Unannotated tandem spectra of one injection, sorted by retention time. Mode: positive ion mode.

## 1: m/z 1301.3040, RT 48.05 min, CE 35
769.441 474
984.598 789
1087.698 201
1169.367 985
1214.170 875
1242.365 999

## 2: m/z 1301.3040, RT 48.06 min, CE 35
519.271 999
772.226 572
1156.520 461

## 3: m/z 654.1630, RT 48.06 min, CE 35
271.072 999
272.055 681
273.070 617
274.196 42
435.220 53
477.200 55
519.175 148
520.329 332
521.205 932
522.270 147
566.570 39
567.217 85

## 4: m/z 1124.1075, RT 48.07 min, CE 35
473.478 54
891.402 152
892.126 36
962.679 45
990.768 262
991.618 541
992.614 249
1037.853 999

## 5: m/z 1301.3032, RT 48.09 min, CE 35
1190.912 822
1215.894 999

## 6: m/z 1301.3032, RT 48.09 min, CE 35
1023.977 988
1178.363 930
1224.230 999
1256.325 758
1284.909 432

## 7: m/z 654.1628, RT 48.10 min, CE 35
271.088 999
272.118 797
273.109 570
274.186 49
435.186 51
477.341 37
519.214 155
520.332 330
521.219 945
522.275 154
567.175 112

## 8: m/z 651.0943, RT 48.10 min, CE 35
271.057 999
433.153 51
475.251 37
519.157 618
565.158 56

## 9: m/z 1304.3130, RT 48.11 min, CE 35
1303.839 999

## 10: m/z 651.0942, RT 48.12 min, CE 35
271.084 999
433.164 59
475.067 31
519.187 618
565.183 53

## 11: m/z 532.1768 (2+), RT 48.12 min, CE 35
178.970 40
308.059 115
329.737 31
416.274 160
430.617 31
449.812 68
458.803 519
467.781 999
468.424 72
494.811 250
514.315 36
523.534 35
609.325 45
756.298 62

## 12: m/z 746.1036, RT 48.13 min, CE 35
272.103 357
431.407 831
438.120 531
537.459 285
581.354 247
582.739 318
599.529 334
614.152 511
633.765 517
680.864 601
700.326 387
701.276 654
727.492 686
728.466 999

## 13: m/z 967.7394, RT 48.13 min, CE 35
391.040 364
544.486 268
624.436 424
820.138 118
851.810 543
908.833 93
950.061 999

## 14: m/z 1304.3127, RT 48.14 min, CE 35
1128.522 999

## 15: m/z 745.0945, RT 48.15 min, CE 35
357.338 298
364.373 301
419.440 333
432.012 478
455.182 666
584.213 274
625.897 270
654.783 290
684.518 409
700.365 306
704.025 791
726.299 999
727.362 323
735.437 341

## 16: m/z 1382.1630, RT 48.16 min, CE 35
709.821 586
823.596 137
1035.938 244
1205.673 252
1234.722 121
1291.640 999
1363.341 324

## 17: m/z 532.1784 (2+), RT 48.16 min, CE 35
305.567 75
308.261 134
350.329 61
376.870 77
394.385 95
403.326 62
416.487 193
450.325 75
459.044 556
467.769 999
468.378 418
469.005 88
495.242 76
610.432 76

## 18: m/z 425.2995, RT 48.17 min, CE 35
302.990 102
325.160 115
328.778 159
351.749 186
360.938 168
379.094 131
381.164 148
389.446 179
395.156 119
396.327 92
407.207 999
408.313 213
416.228 250
416.833 193

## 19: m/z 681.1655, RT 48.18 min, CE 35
258.181 33
286.186 74
301.221 999
433.302 50
463.144 43
549.175 671
595.239 39

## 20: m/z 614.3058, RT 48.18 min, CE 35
334.370 375
433.368 299
450.732 330
452.244 369
454.407 270
483.827 317
485.295 999
568.413 296
595.457 842
596.376 851
597.173 295
600.409 426
604.835 308
605.509 453

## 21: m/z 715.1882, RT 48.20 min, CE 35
247.184 48
271.136 999
433.205 453
553.293 57
678.181 44
696.382 671
697.381 58

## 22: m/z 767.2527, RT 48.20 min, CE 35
265.283 386
301.247 999
425.418 202
463.224 878
570.466 198
605.346 275
620.913 265
675.325 186
683.425 191
724.137 380
737.262 390
748.376 564
749.298 723
750.680 239

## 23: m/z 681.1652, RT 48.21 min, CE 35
286.111 123
301.113 999
463.185 83
505.208 38
531.313 47
549.213 456
595.227 80

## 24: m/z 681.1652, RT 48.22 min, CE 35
286.173 105
287.173 31
301.129 999
302.154 262
463.204 77
505.266 57
549.211 544
550.251 221
595.221 68

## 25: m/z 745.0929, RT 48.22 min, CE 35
432.242 103
582.316 100
597.575 141
656.446 169
679.745 289
683.557 137
686.661 175
700.419 240
704.083 999
713.674 175
721.265 586
722.089 214
726.304 277
727.130 191

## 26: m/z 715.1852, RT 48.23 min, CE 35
247.149 53
271.159 999
433.108 354
553.177 105
696.355 318
697.392 44

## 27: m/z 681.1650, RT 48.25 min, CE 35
286.108 92
301.111 999
302.169 230
463.107 40
505.230 32
549.176 474
550.143 184
595.174 67

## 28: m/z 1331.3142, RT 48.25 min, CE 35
818.424 353
1047.619 731
1086.008 559
1101.515 214
1139.537 806
1181.097 645
1223.412 162
1249.887 848
1266.104 999
1281.302 238
1287.714 516

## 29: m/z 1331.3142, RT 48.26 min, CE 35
861.081 285
1083.690 413
1155.510 579
1183.976 656
1221.918 509
1257.533 140
1258.577 999

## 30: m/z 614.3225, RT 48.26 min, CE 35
356.227 46
433.467 999
434.329 228
451.376 191
467.472 128
485.244 116
522.914 50
540.899 42
560.875 50
565.963 72
569.494 77
595.520 170
596.434 168
599.479 87

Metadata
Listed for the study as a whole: Petroselinum crispum, blank sample
Mass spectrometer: LTQ-FT (Thermo Fisher Scientific)
Sample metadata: organism: Petroselinum crispum; tissue: root; treatment: cultivation shelf grown
Dataset: LC-MS analysis of parsley
